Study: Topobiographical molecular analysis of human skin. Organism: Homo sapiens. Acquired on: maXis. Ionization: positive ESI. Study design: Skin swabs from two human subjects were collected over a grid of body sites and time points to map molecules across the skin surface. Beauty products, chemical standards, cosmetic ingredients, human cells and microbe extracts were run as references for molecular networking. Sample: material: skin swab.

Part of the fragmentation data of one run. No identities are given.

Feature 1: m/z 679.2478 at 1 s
strong (>30%): 337.104 365.135 366.136
medium (5-30%): 338.107 339.110
weak (<5%): 367.964 435.050 493.822 566.420

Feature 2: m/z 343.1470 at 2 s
strong (>30%): 105.033 163.074
medium (5-30%): 164.077
weak (<5%): 106.035

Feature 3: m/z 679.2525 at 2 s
strong (>30%): 337.103 365.136 366.137
medium (5-30%): 324.009 338.101 367.138
weak (<5%): 163.081 226.933 243.095 272.234 283.997 365.208 372.082 574.936

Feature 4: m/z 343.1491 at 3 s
strong (>30%): 105.032 163.075
medium (5-30%): 106.036 164.078 165.076
weak (<5%): 105.005 107.054 163.127 291.857 309.058

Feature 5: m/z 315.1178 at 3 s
strong (>30%): 149.059
medium (5-30%): 105.032 150.062 177.090

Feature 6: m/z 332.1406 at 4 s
strong (>30%): 149.059
medium (5-30%): 105.034 150.062 315.124
weak (<5%): 216.063

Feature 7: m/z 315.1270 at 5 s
strong (>30%): 149.059
medium (5-30%): 105.032 150.062

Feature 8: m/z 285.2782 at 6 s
strong (>30%): 285.279
medium (5-30%): 101.022 101.058 121.098 132.974 133.100 136.939 139.108 143.105 164.085 167.141 171.137 186.069 186.156 191.172 195.177 231.046 248.138

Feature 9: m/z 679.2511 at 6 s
strong (>30%): 337.103 365.135
medium (5-30%): 338.104 366.138
weak (<5%): 367.146

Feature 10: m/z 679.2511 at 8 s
strong (>30%): 337.103 365.134
medium (5-30%): 338.103 339.109 366.137
weak (<5%): 367.142

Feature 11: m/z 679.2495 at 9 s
strong (>30%): 337.103 365.134
medium (5-30%): 338.104 366.140

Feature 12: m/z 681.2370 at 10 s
strong (>30%): 337.104 365.133 366.137
medium (5-30%): 338.107 339.115
weak (<5%): 243.928 412.922 488.812 548.988 568.860 628.479

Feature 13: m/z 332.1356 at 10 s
strong (>30%): 105.033 149.059
medium (5-30%): 150.062 315.123
weak (<5%): 104.885 136.084 153.983

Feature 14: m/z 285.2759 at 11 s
strong (>30%): 285.277
medium (5-30%): 116.104 121.101 163.080 165.162 167.144 171.135 177.161 187.174 190.892 193.085 226.152 247.090 265.248 266.245 269.055 277.068 283.153

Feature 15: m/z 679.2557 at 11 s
strong (>30%): 337.104 365.134
medium (5-30%): 338.107 366.137
weak (<5%): 336.816 339.102 367.136

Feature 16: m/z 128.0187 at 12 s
strong (>30%): 110.008 128.019
medium (5-30%): 109.032 110.974 111.010 111.907 112.005 112.964

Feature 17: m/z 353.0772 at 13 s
strong (>30%): 353.078
medium (5-30%): 110.978 172.060 176.939 209.006 219.026 219.079 248.054 248.956 249.096 250.024 264.077 265.018 265.083 272.063 275.060 325.984 333.000

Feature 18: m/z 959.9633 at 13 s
strong (>30%): 959.968
medium (5-30%): 219.029 252.017 270.790 543.133 607.117 660.912 689.206 758.400 839.538
weak (<5%): 182.969 336.988 473.916 528.156 698.466 757.018 793.006 868.811

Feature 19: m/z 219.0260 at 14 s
strong (>30%): 219.027
medium (5-30%): 200.041
weak (<5%): 98.030 98.974 133.018 137.077 154.020 158.029 175.027 176.036 177.008 182.035 183.053 186.040 191.040 192.056 200.951 209.052

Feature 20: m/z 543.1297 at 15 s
strong (>30%): 543.132
medium (5-30%): 343.070 363.983 365.106 366.101 424.052 455.057
weak (<5%): 142.018 155.016 190.025 234.033 244.009 263.034 267.015 312.069 364.025 407.126 541.071

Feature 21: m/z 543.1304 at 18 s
strong (>30%): 365.103 543.132
medium (5-30%): 122.080 188.071 205.093 239.040 330.024 360.138 366.107 411.033 445.097 541.178
weak (<5%): 110.070 234.053 312.159 344.994 359.101 364.786

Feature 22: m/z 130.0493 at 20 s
strong (>30%): 130.050
medium (5-30%): 112.086
weak (<5%): 84.041 100.043 102.052 107.046 109.022 111.040 113.054 115.091 116.076 123.106 126.923 127.037 128.076 128.107

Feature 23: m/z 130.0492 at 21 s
strong (>30%): 130.049
medium (5-30%): 112.085
weak (<5%): 110.975 111.080 113.058 113.963 114.063 115.054 119.019 128.016

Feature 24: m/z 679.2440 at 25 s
strong (>30%): 337.103 365.135
medium (5-30%): 106.030 127.046 164.073 212.090 214.989 237.001 280.870 337.258 337.915 338.107 366.142 369.113 467.911 562.057 609.578 677.302

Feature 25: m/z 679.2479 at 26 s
strong (>30%): 337.104 365.134
medium (5-30%): 163.072 192.103 352.016 360.920 366.142 423.861 497.079 562.939 570.070 580.623
weak (<5%): 338.111

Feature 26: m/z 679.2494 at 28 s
strong (>30%): 337.104 365.135 366.138
medium (5-30%): 335.001 338.107

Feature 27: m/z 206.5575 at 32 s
strong (>30%): 146.059 188.070
medium (5-30%): 113.059 118.065 125.098 131.062 132.078 135.022 147.059 163.938 171.060 171.098 176.963 181.950 184.049 187.028 189.072 195.046

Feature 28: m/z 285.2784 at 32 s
strong (>30%): 285.275
medium (5-30%): 87.045 131.105 153.039 154.084 159.137 170.971 181.158 207.070 221.069 241.214 241.985 249.066 251.144 251.196 257.252 267.053 283.113

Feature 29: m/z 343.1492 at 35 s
strong (>30%): 105.033 163.074
medium (5-30%): 106.035 164.077 183.099
weak (<5%): 140.051 195.051 229.116 327.173

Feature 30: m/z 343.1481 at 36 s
strong (>30%): 105.033 163.074
medium (5-30%): 106.036 164.076 183.101
weak (<5%): 193.046

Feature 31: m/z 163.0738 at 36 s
strong (>30%): 105.033 120.081 163.075
medium (5-30%): 97.100 103.054 106.035 127.074 141.028 143.081
weak (<5%): 102.970 105.070 118.048 120.996 121.969 128.086 138.990 143.995 149.059

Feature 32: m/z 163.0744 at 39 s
strong (>30%): 105.034 120.080 163.074
medium (5-30%): 97.966 103.054 105.056 105.072 106.032 115.963 117.048 125.098 127.075 135.080 141.046 146.992 149.059 154.054 155.058

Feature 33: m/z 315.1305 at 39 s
strong (>30%): 105.033 149.059
medium (5-30%): 150.063 157.084 177.094 183.103 184.103 244.972
weak (<5%): 147.913 236.117 299.126

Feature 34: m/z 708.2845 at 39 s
strong (>30%): 365.134
medium (5-30%): 163.084 366.140 367.143 542.124
weak (<5%): 205.092 337.109 377.123 387.037 446.092 479.081 497.744

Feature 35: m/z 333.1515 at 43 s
strong (>30%): 149.059
medium (5-30%): 105.033 150.062 315.120

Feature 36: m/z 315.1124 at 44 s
strong (>30%): 105.033 149.059
medium (5-30%): 106.035 150.063 157.083 177.090

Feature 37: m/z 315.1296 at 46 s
strong (>30%): 105.033 149.058
medium (5-30%): 150.064 157.084 177.089 183.095 299.126
weak (<5%): 106.037 124.052 226.948 249.059 301.007 312.778

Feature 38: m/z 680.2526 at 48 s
strong (>30%): 337.103 365.135
medium (5-30%): 338.104 366.139

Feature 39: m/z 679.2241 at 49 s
strong (>30%): 337.105 365.134
medium (5-30%): 338.106 366.138 367.146 372.950
weak (<5%): 279.100

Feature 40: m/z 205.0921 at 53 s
strong (>30%): 146.059 188.070
medium (5-30%): 105.032 115.051 117.061 118.063 128.057 130.065 140.996 143.074 144.082 152.037 152.062 165.996 169.082 186.956 187.122 189.069

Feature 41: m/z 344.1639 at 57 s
strong (>30%): 105.033 163.075
medium (5-30%): 106.033 164.079 183.095 227.128
weak (<5%): 110.037 135.038 165.083 182.168 278.091 285.053 310.258

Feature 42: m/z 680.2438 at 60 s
strong (>30%): 337.104 365.135 366.135
medium (5-30%): 338.107 367.141 368.143
weak (<5%): 195.107

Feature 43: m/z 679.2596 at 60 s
strong (>30%): 337.103 365.134 366.138
medium (5-30%): 164.078 183.095 288.079 291.032 297.097 302.015 338.104 354.022 367.139 368.151 401.026 540.543 548.960 551.114 610.552

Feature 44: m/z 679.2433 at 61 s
strong (>30%): 337.103 365.135
medium (5-30%): 163.073 338.107 339.107 366.138 367.139

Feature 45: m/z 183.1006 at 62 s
strong (>30%): 183.097
medium (5-30%): 94.043 97.101 97.969 109.096 121.096 123.078 137.056 140.072 147.083 149.060 155.066 159.967 161.935 163.950 165.055 165.089 167.108

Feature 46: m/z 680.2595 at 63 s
strong (>30%): 337.103 365.135 366.135
medium (5-30%): 201.043 338.103 339.112 367.104 367.144
weak (<5%): 140.046 269.101 336.010 336.849 338.803 362.909 537.537 565.001

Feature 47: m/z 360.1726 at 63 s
strong (>30%): 105.033 163.075
medium (5-30%): 164.077
weak (<5%): 106.038

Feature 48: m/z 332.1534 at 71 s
strong (>30%): 149.059
medium (5-30%): 105.032 106.038 122.081 146.067 150.064 151.093 207.059 209.121 234.059
weak (<5%): 149.032 151.034 153.968 179.034 219.110 252.096 253.047 276.023

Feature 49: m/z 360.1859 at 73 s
strong (>30%): 105.033 163.074
medium (5-30%): 164.078

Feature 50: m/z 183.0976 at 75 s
strong (>30%): 183.099
medium (5-30%): 97.968 109.065 113.964 114.963 123.041 124.028 124.088 125.058 137.058 141.953 147.049 159.967 165.053 167.105 181.044 181.081
weak (<5%): 153.071

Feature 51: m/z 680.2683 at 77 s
strong (>30%): 337.103 365.134
medium (5-30%): 338.103 339.116 366.135

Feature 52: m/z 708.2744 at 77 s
strong (>30%): 365.135 366.137
medium (5-30%): 105.032 160.988 164.042 193.903 365.190 367.141 384.880 493.057 523.065 581.561 613.143 629.610
weak (<5%): 223.181 409.989 565.020 615.074

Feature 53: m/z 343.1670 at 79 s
strong (>30%): 105.034 163.075
medium (5-30%): 106.036 164.075 183.098 184.101 299.057 327.178
weak (<5%): 98.136 123.040 171.117 193.045 216.888 232.038 261.153

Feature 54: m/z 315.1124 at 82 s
strong (>30%): 105.032 149.059
medium (5-30%): 106.036 150.063 151.058 157.077 177.088 182.050 211.048 235.064 261.038 268.146
weak (<5%): 149.084 154.086 183.109 191.007 194.058 275.208

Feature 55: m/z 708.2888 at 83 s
strong (>30%): 365.133
medium (5-30%): 279.083 366.138 367.139 597.010 615.459
weak (<5%): 200.011 247.068 332.992 335.198 417.028 421.115 482.027 492.092 519.997

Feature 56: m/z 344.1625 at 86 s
strong (>30%): 105.033 163.075
medium (5-30%): 106.034 164.079 183.100
weak (<5%): 150.975 225.181 256.115 319.153

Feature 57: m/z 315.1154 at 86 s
strong (>30%): 105.033 149.059
medium (5-30%): 150.062 175.061
weak (<5%): 97.888 189.045 193.079 217.087 238.055 282.892 297.221 313.154

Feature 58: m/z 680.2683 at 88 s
strong (>30%): 337.103 365.134 366.140
medium (5-30%): 338.105
weak (<5%): 243.090 289.058 339.119 366.725 367.137 439.007 496.928 572.602

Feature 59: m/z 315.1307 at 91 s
strong (>30%): 105.033 149.059
medium (5-30%): 150.064 153.120 159.052 177.091 211.095 253.111 313.165
weak (<5%): 123.860 125.095 139.041 195.048 197.011 197.076 227.041 227.086 295.226

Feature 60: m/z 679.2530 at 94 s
strong (>30%): 337.103 365.134
medium (5-30%): 338.107 366.138 367.142

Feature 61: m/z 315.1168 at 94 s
strong (>30%): 149.060
medium (5-30%): 81.992 105.033 129.053 150.062 173.080 177.091 183.098 224.100 229.082 259.034 270.018
weak (<5%): 106.032 151.036 170.047 189.053 217.940 315.116

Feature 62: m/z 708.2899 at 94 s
strong (>30%): 365.134
medium (5-30%): 151.044 163.076 243.107 271.827 317.008 366.139 367.144 368.162 381.891 406.182 512.052 523.616 576.008 612.636 614.931 645.110 685.988

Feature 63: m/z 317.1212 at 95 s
strong (>30%): 105.034 149.059
medium (5-30%): 106.036 107.036 137.023 150.064 153.022 163.971 170.979 177.088 182.069 183.101 227.089 257.068 263.085 272.011 273.111 297.193

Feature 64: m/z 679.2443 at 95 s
strong (>30%): 337.103 365.135 366.138
medium (5-30%): 338.110 367.141 593.697
weak (<5%): 198.022 237.941 249.040 334.168 336.943 339.112 358.905 453.013 519.104

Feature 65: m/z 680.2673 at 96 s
strong (>30%): 337.103 365.134 366.139
medium (5-30%): 149.061 338.106 339.109 340.122 367.135 525.132
weak (<5%): 206.053 454.246

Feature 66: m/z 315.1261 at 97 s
strong (>30%): 105.033 149.059
medium (5-30%): 108.058 150.062 159.105 163.088 176.099 177.093 183.068 184.046 191.024 193.079 209.077 223.065 227.092 255.075 269.091 270.031

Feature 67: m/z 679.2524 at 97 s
strong (>30%): 337.103 365.135
medium (5-30%): 338.112 339.107 366.137 367.142
weak (<5%): 105.036 207.064 305.997 363.189 368.906 482.585 646.509 657.995

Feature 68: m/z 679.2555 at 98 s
strong (>30%): 337.102 365.135
medium (5-30%): 338.107 366.138

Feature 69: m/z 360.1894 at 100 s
strong (>30%): 105.033 163.074
medium (5-30%): 164.078 165.083 181.048 199.056 264.092
weak (<5%): 125.020 177.066 184.092 328.919

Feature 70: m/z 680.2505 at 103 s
strong (>30%): 337.103 365.134
medium (5-30%): 338.107 366.138
weak (<5%): 367.141

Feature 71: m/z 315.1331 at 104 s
strong (>30%): 149.059
medium (5-30%): 105.033 150.063 177.089 192.061 205.047 267.069
weak (<5%): 133.031 142.943 151.071 161.018 209.079 215.088 235.027 236.098 256.127 291.036 299.208

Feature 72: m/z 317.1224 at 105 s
strong (>30%): 105.034 149.059
medium (5-30%): 121.066 135.043 150.063 160.049 170.046 177.088 185.081 193.051 197.080 209.080 217.111 219.028 263.083 281.103 283.153 315.143

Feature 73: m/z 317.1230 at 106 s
strong (>30%): 105.033 149.059
medium (5-30%): 106.035 107.052 123.045 124.097 133.033 136.904 150.061 151.038 177.053 177.091 191.076 209.077 210.056 222.018 227.095 271.005

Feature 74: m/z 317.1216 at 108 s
strong (>30%): 105.033 149.059
medium (5-30%): 110.070 133.030 150.063 155.068 177.091 178.096 195.060 197.081 209.077 227.083 249.100 263.097 267.095 298.191 315.142 315.195
